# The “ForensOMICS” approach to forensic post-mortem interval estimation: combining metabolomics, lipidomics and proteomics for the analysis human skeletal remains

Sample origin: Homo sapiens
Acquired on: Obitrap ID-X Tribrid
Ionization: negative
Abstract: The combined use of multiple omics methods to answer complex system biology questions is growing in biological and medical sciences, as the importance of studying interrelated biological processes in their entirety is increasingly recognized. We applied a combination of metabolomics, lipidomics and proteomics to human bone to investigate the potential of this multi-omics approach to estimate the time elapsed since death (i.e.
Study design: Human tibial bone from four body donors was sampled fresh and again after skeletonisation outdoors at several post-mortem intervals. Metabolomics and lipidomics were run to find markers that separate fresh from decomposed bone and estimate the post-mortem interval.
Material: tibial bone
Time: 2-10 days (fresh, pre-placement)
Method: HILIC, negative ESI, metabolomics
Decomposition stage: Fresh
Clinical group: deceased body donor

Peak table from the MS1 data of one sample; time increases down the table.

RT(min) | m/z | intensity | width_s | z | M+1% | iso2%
7.55 | 985.689 | 3.9e4 | 17 | - | - | -
7.56 | 971.713 | 2.0e5 | 27 | - | - | -
7.56 | 978.724 | 1.5e5 | 10 | - | - | -
7.56 | 1003.740 | 1.4e5 | 10 | 1 | 67 | -
7.56 | 1153.904 | 7.2e4 | 5 | 1 | 85 | 96
7.56 | 606.321 | 5.5e4 | 12 | 1 | 63 | -
7.56 | 937.582 | 4.7e4 | 5 | - | - | -
7.56 | 800.610 | 4.4e4 | 14 | - | - | -
7.56 | 494.150 | 4.0e4 | 26 | - | - | -
7.56 | 631.345 | 3.9e4 | 13 | - | - | -
7.57 | 843.517 | 1.4e5 | 4 | 1 | 39 | -
7.57 | 835.591 | 1.4e5 | 5 | 1 | 76 | -
7.57 | 648.368 | 1.1e5 | 16 | - | - | -
7.57 | 873.606 | 9.1e4 | 12 | - | - | -
7.57 | 837.501 | 6.6e4 | 5 | 1 | 52 | -
7.57 | 765.503 | 6.2e4 | 2 | - | - | -
7.57 | 911.505 | 6.0e4 | 4 | - | - | -
7.57 | 823.588 | 5.2e4 | 6 | - | - | -
7.57 | 996.773 | 4.9e4 | 12 | - | - | -
7.57 | 905.487 | 4.7e4 | 4 | - | - | -
7.57 | 1035.720 | 4.3e4 | 9 | - | - | -
7.57 | 822.576 | 4.0e4 | 3 | - | - | -
7.57 | 537.486 | 3.9e4 | 4 | - | - | -
7.57 | 683.311 | 3.8e4 | 3 | - | - | -
7.57 | 824.628 | 3.8e4 | 10 | - | - | -
7.58 | 743.521 | 1.2e5 | 5 | - | - | -
7.58 | 772.374 | 9.0e4 | 10 | - | - | -
7.58 | 776.956 | 8.8e4 | 5 | 2 | 68 | -
7.58 | 1039.817 | 8.6e4 | 4 | 1 | 67 | -
7.58 | 570.508 | 6.4e4 | 4 | - | - | -
7.58 | 1002.730 | 5.9e4 | 6 | - | - | -
7.58 | 832.636 | 5.7e4 | 7 | - | - | -
7.58 | 928.672 | 4.7e4 | 14 | - | - | -
7.58 | 721.410 | 4.5e4 | 12 | 1 | 59 | -
7.59 | 1067.847 | 1.6e5 | 4 | 1 | 66 | 26
7.59 | 972.717 | 1.2e5 | 28 | - | - | -
7.59 | 1034.791 | 4.2e4 | 15 | - | - | -
7.59 | 698.410 | 4.0e4 | 10 | - | - | -
7.60 | 865.531 | 1.4e5 | 5 | 1 | 50 | -
7.60 | 573.482 | 9.0e4 | 4 | - | - | -
7.60 | 793.534 | 8.5e4 | 5 | - | - | -
7.60 | 1034.710 | 7.0e4 | 5 | - | - | -
7.60 | 1001.505 | 5.1e4 | 5 | - | - | -
7.60 | 849.560 | 4.8e4 | 5 | - | - | -
7.60 | 926.681 | 4.6e4 | 17 | - | - | -
7.60 | 861.518 | 4.4e4 | 7 | - | - | -
7.61 | 771.551 | 2.1e5 | 5 | 1 | 47 | 41
7.61 | 1099.267 | 1.3e5 | 5 | 1 | 105 | 97
7.61 | 811.590 | 1.0e5 | 7 | - | - | -
7.61 | 933.519 | 9.8e4 | 7 | - | - | -
7.61 | 939.535 | 7.8e4 | 5 | - | - | -
7.61 | 368.245 | 7.4e4 | 13 | - | - | -
7.61 | 869.533 | 6.0e4 | 7 | - | - | -
7.61 | 833.543 | 5.2e4 | 3 | - | - | -
7.61 | 770.539 | 5.1e4 | 7 | - | - | -
7.61 | 920.626 | 5.0e4 | 5 | - | - | -
7.61 | 863.517 | 4.8e4 | 6 | - | - | -
7.61 | 653.478 | 4.6e4 | 7 | - | - | -
7.61 | 861.604 | 4.4e4 | 11 | 1 | 64 | -
7.61 | 1065.832 | 4.1e4 | 4 | - | - | -
7.61 | 1140.891 | 4.1e4 | 5 | - | - | -
7.61 | 820.597 | 3.8e4 | 3 | - | - | -
7.62 | 1181.933 | 1.5e5 | 4 | 1 | 70 | 32
7.62 | 921.627 | 9.8e4 | 6 | 1 | 54 | -
7.62 | 915.651 | 9.1e4 | 9 | 1 | 64 | -
7.62 | 944.682 | 5.8e4 | 15 | - | - | -
7.62 | 730.328 | 5.3e4 | 10 | - | - | -
7.62 | 852.661 | 5.0e4 | 23 | - | - | -
7.62 | 841.574 | 5.0e4 | 8 | - | - | -
7.62 | 1007.522 | 3.8e4 | 5 | 1 | 75 | -
7.62 | 543.439 | 3.7e4 | 5 | - | - | -
7.63 | 695.544 | 8.1e4 | 5 | 1 | 59 | -
7.63 | 488.321 | 4.3e4 | 29 | - | - | -
7.63 | 563.502 | 4.1e4 | 5 | - | - | -
7.64 | 969.691 | 7.6e4 | 23 | - | - | -
7.64 | 769.536 | 6.6e4 | 5 | - | - | -
7.64 | 812.593 | 6.1e4 | 6 | - | - | -
7.65 | 766.536 | 2.1e5 | 5 | 1 | 43 | -
7.65 | 716.521 | 1.6e5 | 6 | 1 | 44 | -
7.65 | 809.572 | 1.5e5 | 6 | 1 | 46 | -
7.65 | 445.258 | 1.1e5 | 15 | - | - | -
7.65 | 1028.528 | 5.2e4 | 8 | - | - | -
7.65 | 1033.538 | 4.6e4 | 7 | - | - | -
7.65 | 1045.711 | 3.9e4 | 3 | - | - | -
7.65 | 369.157 | 1.5e5 | 285 | - | - | -
7.65 | 966.559 | 1.4e5 | 5 | 1 | 49 | -
7.65 | 820.556 | 1.2e5 | 5 | - | - | -
7.65 | 960.541 | 9.4e4 | 4 | 1 | 34 | -
7.65 | 925.677 | 8.3e4 | 4 | - | - | -
7.65 | 959.534 | 7.7e4 | 5 | - | - | -
7.65 | 675.387 | 7.2e4 | 12 | - | - | -
7.65 | 650.367 | 5.4e4 | 13 | - | - | -
7.65 | 875.576 | 5.1e4 | 5 | 1 | 72 | -
7.65 | 846.567 | 3.8e4 | 5 | - | - | -
7.66 | 865.673 | 7.9e4 | 8 | 1 | 53 | -
7.66 | 1041.775 | 7.8e4 | 14 | 1 | 80 | -
7.66 | 1001.683 | 6.0e4 | 6 | - | - | -
7.66 | 888.542 | 5.9e4 | 4 | - | - | -
7.66 | 773.376 | 5.7e4 | 12 | - | - | -
7.66 | 877.551 | 5.1e4 | 13 | - | - | -
7.66 | 859.561 | 5.0e4 | 4 | 1 | 83 | -
7.66 | 887.660 | 4.4e4 | 28 | - | - | -
7.66 | 933.659 | 4.2e4 | 5 | - | - | -
7.66 | 887.535 | 4.1e4 | 11 | - | - | -
7.66 | 1027.522 | 4.1e4 | 12 | - | - | -
7.66 | 759.522 | 3.8e4 | 3 | - | - | -
7.66 | 882.629 | 3.7e4 | 13 | - | - | -
7.67 | 759.575 | 2.1e5 | 8 | 1 | 63 | -
7.67 | 792.572 | 1.6e5 | 5 | - | - | -
7.67 | 1093.863 | 1.5e5 | 5 | 1 | 66 | 46
7.67 | 891.547 | 1.3e5 | 6 | 1 | 67 | -
7.67 | 887.619 | 9.4e4 | 5 | 1 | 56 | -
7.67 | 965.551 | 9.1e4 | 6 | - | - | -
7.67 | 865.580 | 7.5e4 | 4 | 1 | 59 | -
7.67 | 757.563 | 7.0e4 | 13 | - | - | -
7.67 | 946.641 | 6.8e4 | 5 | 1 | 54 | -
7.67 | 590.489 | 5.7e4 | 4 | - | - | -
7.67 | 649.370 | 5.4e4 | 25 | - | - | -
7.67 | 1061.736 | 4.9e4 | 14 | - | - | -
7.68 | 566.513 | 1.6e5 | 5 | 1 | 39 | -
7.68 | 580.492 | 1.4e5 | 5 | 1 | 40 | -
7.68 | 833.574 | 1.1e5 | 3 | 1 | 51 | -
7.68 | 871.669 | 8.4e4 | 8 | - | - | -
7.68 | 1034.546 | 5.5e4 | 5 | - | - | -
7.68 | 743.539 | 5.0e4 | 4 | - | - | -
7.69 | 1060.727 | 4.5e4 | 18 | - | - | -
7.70 | 913.634 | 8.9e4 | 5 | - | - | -
7.70 | 886.664 | 6.0e4 | 24 | - | - | -
7.71 | 902.640 | 5.0e4 | 7 | - | - | -
7.71 | 941.661 | 4.7e4 | 15 | - | - | -
7.72 | 700.492 | 9.8e4 | 6 | - | - | -
7.72 | 718.482 | 7.4e4 | 5 | - | - | -
7.72 | 690.531 | 7.3e4 | 6 | - | - | -
7.73 | 694.490 | 1.5e5 | 6 | 1 | 49 | -
7.73 | 813.621 | 1.4e5 | 8 | 1 | 53 | -
7.73 | 595.485 | 1.4e5 | 7 | 1 | 47 | -
7.73 | 830.684 | 1.3e5 | 6 | 1 | 75 | -
7.73 | 634.470 | 1.2e5 | 6 | 1 | 45 | -
7.73 | 616.428 | 9.6e4 | 7 | - | - | -
7.73 | 618.426 | 9.2e4 | 7 | - | - | -
7.73 | 619.429 | 8.0e4 | 2 | - | - | -
7.73 | 1008.736 | 6.7e4 | 17 | - | - | -
7.73 | 1005.676 | 4.3e4 | 20 | - | - | -
7.73 | 840.566 | 4.3e4 | 14 | - | - | -
7.73 | 914.636 | 3.8e4 | 4 | - | - | -
7.73 | 611.380 | 3.8e4 | 7 | - | - | -
7.74 | 578.551 | 1.7e5 | 5 | - | - | -
7.74 | 626.533 | 1.6e5 | 6 | 1 | 42 | -
7.74 | 648.485 | 1.5e5 | 7 | 1 | 50 | -
7.74 | 586.504 | 1.5e5 | 5 | - | - | -
7.74 | 785.589 | 1.1e5 | 8 | 1 | 73 | -
7.74 | 712.465 | 1.1e5 | 5 | 1 | 50 | -
7.74 | 579.544 | 6.0e4 | 5 | - | - | -
7.74 | 1067.792 | 6.0e4 | 23 | 1 | 83 | -
7.74 | 640.465 | 5.0e4 | 5 | - | - | -
7.74 | 790.403 | 3.7e4 | 16 | - | - | -
7.75 | 823.588 | 1.7e5 | 10 | 1 | 53 | -
7.75 | 587.519 | 6.2e4 | 5 | - | - | -
7.76 | 885.660 | 9.2e4 | 28 | - | - | -
7.77 | 772.591 | 1.5e5 | 5 | - | - | -
7.77 | 612.517 | 4.2e4 | 6 | - | - | -
7.77 | 909.703 | 4.1e4 | 6 | - | - | -
7.77 | 879.613 | 3.9e4 | 24 | - | - | -
7.77 | 1001.730 | 3.8e4 | 5 | - | - | -
7.78 | 913.585 | 8.4e4 | 5 | 1 | 42 | -
7.78 | 898.693 | 4.0e4 | 6 | - | - | -
7.78 | 377.299 | 3.8e4 | 38 | - | - | -
7.79 | 695.544 | 1.6e5 | 5 | 1 | 46 | -
7.79 | 1025.781 | 1.2e5 | 16 | - | - | -
7.79 | 679.493 | 4.3e4 | 5 | - | - | -
7.79 | 452.920 | 1.1e5 | 33 | - | - | -
7.79 | 835.586 | 5.8e4 | 2 | - | - | -
7.79 | 1013.722 | 4.0e4 | 6 | - | - | -
7.80 | 742.537 | 1.7e5 | 6 | 1 | 43 | -
7.80 | 961.730 | 1.6e5 | 10 | 1 | 59 | -
7.80 | 849.605 | 1.5e5 | 8 | 1 | 64 | -
7.80 | 1119.878 | 5.7e4 | 6 | 1 | 61 | -
7.80 | 917.563 | 5.1e4 | 4 | - | - | -
7.81 | 923.580 | 1.0e5 | 5 | - | - | -
7.81 | 927.669 | 7.7e4 | 11 | - | - | -
7.81 | 1026.785 | 6.8e4 | 20 | 1 | 65 | -
7.81 | 877.549 | 4.2e4 | 9 | - | - | -
7.81 | 973.660 | 4.1e4 | 9 | - | - | -
7.81 | 559.306 | 3.7e4 | 10 | - | - | -
7.82 | 1051.797 | 1.0e5 | 19 | 1 | 66 | -
7.82 | 701.509 | 8.1e4 | 15 | 1 | 45 | -
7.82 | 769.578 | 7.8e4 | 6 | 1 | 58 | -
7.82 | 861.606 | 6.5e4 | 7 | 1 | 64 | -
7.82 | 439.281 | 6.4e4 | 8 | - | - | -
7.82 | 750.542 | 5.3e4 | 4 | - | - | -
7.83 | 792.571 | 1.2e5 | 6 | - | - | -
7.83 | 954.690 | 1.2e5 | 18 | - | - | -
7.83 | 867.652 | 8.6e4 | 12 | 1 | 58 | -
7.84 | 722.501 | 2.0e5 | 6 | 1 | 62 | 21
7.84 | 915.689 | 2.0e5 | 11 | 1 | 56 | -
7.84 | 767.565 | 1.6e5 | 4 | 1 | 37 | -
7.84 | 789.546 | 1.5e5 | 4 | 1 | 40 | -
7.84 | 977.721 | 9.0e4 | 7 | - | - | -
7.84 | 924.585 | 6.8e4 | 6 | - | - | -
7.84 | 529.424 | 4.0e4 | 3 | - | - | -
7.84 | 588.895 | 3.9e4 | 32 | - | - | -
7.84 | 892.694 | 3.8e4 | 19 | - | - | -
7.84 | 1077.687 | 3.8e4 | 5 | - | - | -
7.85 | 811.591 | 1.8e5 | 6 | 1 | 50 | -
7.85 | 1031.697 | 1.1e5 | 21 | 1 | 79 | -
7.85 | 755.564 | 8.9e4 | 5 | 1 | 56 | -
7.85 | 708.612 | 8.6e4 | 6 | 1 | 50 | -
7.85 | 773.375 | 4.8e4 | 11 | 1 | 49 | -
7.85 | 893.629 | 4.5e4 | 6 | - | - | -
7.85 | 844.413 | 4.4e4 | 10 | 1 | 80 | -
7.85 | 949.655 | 4.3e4 | 11 | - | - | -
7.85 | 849.648 | 3.8e4 | 6 | - | - | -
7.86 | 953.687 | 1.9e5 | 19 | - | - | -
7.86 | 793.578 | 1.2e5 | 7 | 1 | 36 | -
7.86 | 809.647 | 9.2e4 | 5 | 1 | 66 | -
7.86 | 890.639 | 6.9e4 | 5 | - | - | -
7.86 | 958.703 | 4.9e4 | 5 | - | - | -
7.86 | 1010.792 | 4.6e4 | 19 | - | - | -
7.86 | 816.630 | 4.4e4 | 6 | - | - | -
7.86 | 884.649 | 4.2e4 | 7 | - | - | -
7.87 | 912.680 | 1.7e5 | 34 | - | - | -
7.87 | 857.603 | 1.4e5 | 8 | 1 | 35 | -
7.87 | 906.708 | 8.5e4 | 20 | - | - | -
7.87 | 777.546 | 5.4e4 | 6 | 1 | 78 | -
7.87 | 831.558 | 4.8e4 | 7 | - | - | -
7.87 | 517.298 | 4.3e4 | 34 | - | - | -
7.87 | 1015.744 | 4.1e4 | 5 | - | - | -
7.88 | 607.455 | 1.4e5 | 5 | 1 | 35 | -
7.88 | 815.562 | 6.9e4 | 5 | 1 | 64 | -
7.88 | 951.585 | 4.2e4 | 4 | 1 | 70 | -
7.89 | 795.594 | 1.9e5 | 7 | 1 | 51 | -
7.89 | 979.704 | 1.9e5 | 42 | 1 | 87 | -
7.89 | 818.587 | 1.7e5 | 6 | 1 | 53 | 19
7.89 | 807.628 | 1.6e5 | 9 | 1 | 48 | -
7.89 | 829.640 | 7.8e4 | 6 | 1 | 56 | -
7.89 | 483.326 | 7.2e4 | 8 | 1 | 33 | -
7.89 | 827.578 | 5.8e4 | 5 | 1 | 66 | -
7.89 | 854.597 | 5.6e4 | 8 | - | - | -
7.89 | 866.677 | 4.8e4 | 4 | - | - | -
7.89 | 731.581 | 4.0e4 | 7 | - | - | -
7.89 | 1046.714 | 3.7e4 | 6 | - | - | -
7.90 | 835.662 | 2.1e5 | 6 | 1 | 66 | 17
7.90 | 545.455 | 2.0e5 | 4 | 1 | 36 | -
7.90 | 788.577 | 7.9e4 | 5 | - | - | -
7.90 | 876.623 | 4.5e4 | 16 | - | - | -
7.91 | 771.552 | 7.8e4 | 5 | 1 | 59 | -
7.91 | 1009.787 | 6.9e4 | 20 | - | - | -
7.91 | 412.121 | 4.2e4 | 29 | - | - | -
7.92 | 905.704 | 1.5e5 | 24 | - | - | -
7.92 | 865.532 | 5.4e4 | 5 | 1 | 49 | -
7.92 | 576.861 | 4.9e4 | 33 | - | - | -
7.92 | 752.596 | 4.6e4 | 6 | - | - | -
7.92 | 939.535 | 4.1e4 | 5 | - | - | -
7.93 | 871.549 | 1.1e5 | 5 | 1 | 54 | -
7.93 | 865.674 | 5.9e4 | 6 | - | - | -
7.93 | 1067.849 | 3.8e4 | 5 | 1 | 87 | -
7.94 | 604.456 | 1.8e5 | 6 | 1 | 35 | -
7.94 | 356.279 | 1.3e5 | 6 | 1 | 25 | -
7.95 | 623.450 | 1.7e5 | 6 | 1 | 46 | -
7.95 | 531.439 | 4.5e4 | 6 | - | - | -
7.97 | 610.502 | 5.3e4 | 5 | - | - | -
7.97 | 822.651 | 1.2e5 | 30 | 1 | 29 | -
7.97 | 1057.712 | 9.1e4 | 14 | - | - | -
7.97 | 709.361 | 5.1e4 | 27 | 1 | 57 | -
7.97 | 1124.726 | 4.0e4 | 5 | - | - | -
7.98 | 858.579 | 1.4e5 | 6 | 1 | 55 | 19
7.98 | 653.534 | 5.2e4 | 4 | 1 | 48 | -
7.99 | 832.565 | 1.5e5 | 6 | 1 | 47 | 15
7.99 | 695.544 | 1.1e5 | 5 | 1 | 41 | -
7.99 | 508.874 | 6.5e4 | 27 | - | - | -
7.99 | 667.549 | 4.7e4 | 5 | - | - | -
7.99 | 926.567 | 4.4e4 | 6 | - | - | -
8.00 | 709.560 | 2.1e5 | 6 | 1 | 52 | -
8.00 | 815.627 | 1.2e5 | 7 | 1 | 42 | -
8.00 | 703.534 | 8.6e4 | 5 | 1 | 45 | -
8.00 | 684.338 | 4.3e4 | 24 | - | - | -
8.00 | 613.513 | 4.1e4 | 5 | - | - | -
8.00 | 504.863 | 3.7e4 | 15 | - | - | -
8.01 | 1035.802 | 1.0e5 | 21 | 1 | 62 | -
8.01 | 586.495 | 7.5e4 | 5 | 1 | 48 | -
8.01 | 916.653 | 4.7e4 | 20 | - | - | -
8.01 | 769.545 | 4.7e4 | 5 | - | - | -
8.02 | 623.534 | 9.4e4 | 5 | - | - | -
8.02 | 780.564 | 7.1e4 | 13 | - | - | -
8.02 | 471.382 | 4.9e4 | 3 | - | - | -
8.03 | 783.560 | 7.4e4 | 5 | - | - | -
8.03 | 700.504 | 5.6e4 | 3 | - | - | -
8.03 | 952.671 | 3.9e4 | 11 | - | - | -
8.04 | 903.690 | 7.5e4 | 17 | 1 | 78 | -
8.04 | 814.625 | 4.7e4 | 13 | - | - | -
8.04 | 976.675 | 4.4e4 | 17 | - | - | -
8.04 | 879.613 | 3.8e4 | 10 | - | - | -
8.05 | 598.514 | 1.8e5 | 5 | 1 | 41 | -
8.05 | 865.632 | 9.7e4 | 18 | - | - | -
8.05 | 816.610 | 8.6e4 | 6 | 1 | 64 | -
8.05 | 1058.716 | 6.8e4 | 14 | - | - | -
8.05 | 840.610 | 5.7e4 | 5 | - | - | -
8.05 | 693.565 | 5.5e4 | 7 | - | - | -
8.06 | 721.560 | 1.7e5 | 8 | 1 | 41 | -
8.06 | 679.548 | 1.0e5 | 5 | 1 | 38 | -
8.06 | 653.514 | 9.1e4 | 5 | - | - | -
8.06 | 851.621 | 8.8e4 | 5 | 1 | 38 | -
8.06 | 791.561 | 8.1e4 | 4 | 1 | 33 | -
8.06 | 993.682 | 6.0e4 | 26 | - | - | -
8.06 | 649.511 | 5.2e4 | 5 | - | - | -
8.06 | 1034.791 | 4.5e4 | 20 | - | - | -
8.06 | 442.892 | 4.4e4 | 31 | - | - | -
8.06 | 849.639 | 3.7e4 | 6 | - | - | -
8.07 | 769.580 | 1.1e5 | 6 | 1 | 61 | -
8.07 | 705.438 | 6.7e4 | 4 | 1 | 55 | -
8.07 | 925.649 | 3.8e4 | 22 | - | - | -
8.08 | 795.559 | 1.9e5 | 4 | 1 | 48 | 30
8.08 | 953.704 | 1.5e5 | 8 | 1 | 55 | -
8.08 | 933.661 | 1.3e5 | 16 | 1 | 67 | -
8.08 | 1019.697 | 6.3e4 | 13 | - | - | -
8.08 | 650.366 | 5.9e4 | 16 | 1 | 38 | -
8.08 | 374.905 | 5.3e4 | 27 | - | - | -
8.08 | 755.543 | 5.1e4 | 10 | - | - | -
8.08 | 509.350 | 4.9e4 | 18 | - | - | -
8.08 | 853.596 | 4.4e4 | 35 | - | - | -
8.08 | 1073.819 | 4.4e4 | 5 | - | - | -
8.08 | 654.565 | 4.3e4 | 4 | - | - | -
8.08 | 757.596 | 4.3e4 | 8 | - | - | -
8.08 | 844.412 | 4.1e4 | 16 | - | - | -
8.08 | 612.387 | 3.8e4 | 21 | - | - | -
8.09 | 943.721 | 1.7e5 | 19 | - | - | -
8.09 | 936.679 | 1.6e5 | 20 | - | - | -
8.09 | 628.550 | 4.7e4 | 6 | - | - | -
8.10 | 700.526 | 1.7e5 | 5 | 1 | 37 | -
8.10 | 807.595 | 1.7e5 | 5 | 1 | 65 | -
8.10 | 829.578 | 1.7e5 | 5 | - | - | -
8.10 | 977.724 | 6.0e4 | 12 | - | - | -
8.11 | 907.644 | 1.0e5 | 28 | 1 | 66 | -
8.11 | 813.622 | 8.5e4 | 11 | - | - | -
8.11 | 368.245 | 6.6e4 | 35 | - | - | -
8.11 | 797.398 | 4.1e4 | 15 | - | - | -
8.12 | 959.677 | 1.1e5 | 16 | 1 | 88 | -
8.12 | 885.565 | 1.1e5 | 5 | 1 | 75 | -
8.12 | 1195.949 | 8.9e4 | 4 | 1 | 68 | -
8.12 | 1081.864 | 8.3e4 | 5 | 1 | 70 | -
8.12 | 877.550 | 7.5e4 | 12 | - | - | -
8.12 | 610.539 | 6.5e4 | 12 | - | - | -
8.12 | 786.571 | 6.4e4 | 13 | - | - | -
8.12 | 823.589 | 6.4e4 | 6 | 1 | 61 | -
8.12 | 947.534 | 3.7e4 | 3 | - | - | -
8.13 | 835.663 | 1.4e5 | 5 | 1 | 61 | -
8.13 | 929.682 | 1.2e5 | 7 | 1 | 50 | -
8.13 | 797.601 | 1.1e5 | 5 | - | - | -
8.13 | 910.664 | 1.1e5 | 27 | - | - | -
8.13 | 995.699 | 7.6e4 | 23 | - | - | -
8.13 | 1007.694 | 6.8e4 | 9 | - | - | -
8.13 | 879.549 | 6.4e4 | 6 | 1 | 59 | -
8.13 | 362.939 | 6.3e4 | 30 | - | - | -
8.13 | 951.667 | 5.7e4 | 9 | - | - | -
8.13 | 953.552 | 4.0e4 | 6 | - | - | -
8.14 | 582.507 | 9.0e4 | 6 | 1 | 34 | -
8.14 | 994.686 | 3.8e4 | 9 | - | - | -
8.15 | 1173.286 | 1.1e5 | 5 | 1 | 99 | 100
8.15 | 394.261 | 9.3e4 | 33 | - | - | -
8.16 | 909.660 | 1.5e5 | 28 | - | - | -
8.16 | 911.581 | 8.2e4 | 7 | - | - | -
8.16 | 520.908 | 7.5e4 | 33 | - | - | -
8.16 | 483.326 | 6.9e4 | 21 | 1 | 47 | -
8.16 | 827.637 | 5.8e4 | 6 | - | - | -
8.16 | 1041.718 | 5.3e4 | 18 | 1 | 68 | -
8.17 | 378.916 | 2.2e5 | 37 | - | - | -
8.17 | 384.933 | 1.3e5 | 37 | - | - | -
8.17 | 903.652 | 1.1e5 | 5 | 1 | 46 | -
8.17 | 514.891 | 1.1e5 | 34 | - | - | -
8.17 | 664.511 | 1.0e5 | 5 | 1 | 36 | -
8.17 | 452.311 | 4.8e4 | 51 | - | - | -
8.17 | 1008.699 | 4.7e4 | 12 | - | - | -
8.17 | 1177.285 | 4.6e4 | 5 | - | - | -
8.17 | 368.887 | 4.6e4 | 30 | - | - | -
8.17 | 844.596 | 1.2e5 | 6 | 1 | 31 | -
8.17 | 708.567 | 5.9e4 | 5 | - | - | -
8.17 | 833.564 | 4.1e4 | 7 | - | - | -
8.17 | 650.865 | 4.1e4 | 28 | - | - | -
8.18 | 446.904 | 1.5e5 | 35 | - | - | -
8.18 | 823.621 | 9.7e4 | 13 | 1 | 39 | -
8.18 | 440.887 | 7.2e4 | 36 | - | - | -
8.18 | 635.534 | 6.1e4 | 5 | - | - | -
8.18 | 491.400 | 4.5e4 | 9 | - | - | -
8.18 | 747.426 | 4.2e4 | 8 | - | - | -
8.18 | 850.606 | 4.0e4 | 6 | - | - | -
8.18 | 1059.672 | 3.7e4 | 6 | - | - | -
8.18 | 618.350 | 3.7e4 | 20 | - | - | -
8.19 | 944.726 | 8.2e4 | 17 | - | - | -
8.19 | 827.578 | 8.2e4 | 6 | 1 | 81 | -
8.20 | 445.258 | 1.3e5 | 32 | - | - | -
8.20 | 582.878 | 6.9e4 | 31 | - | - | -
8.20 | 1001.688 | 6.2e4 | 9 | - | - | -
8.20 | 951.582 | 5.9e4 | 4 | 1 | 47 | -
8.20 | 970.746 | 5.4e4 | 9 | - | - | -
8.20 | 1101.698 | 4.8e4 | 5 | - | - | -
8.20 | 762.454 | 4.4e4 | 25 | - | - | -
8.20 | 751.407 | 4.3e4 | 31 | - | - | -
8.20 | 626.533 | 4.2e4 | 5 | - | - | -
8.20 | 1027.703 | 4.0e4 | 20 | - | - | -
8.20 | 878.553 | 4.0e4 | 17 | - | - | -
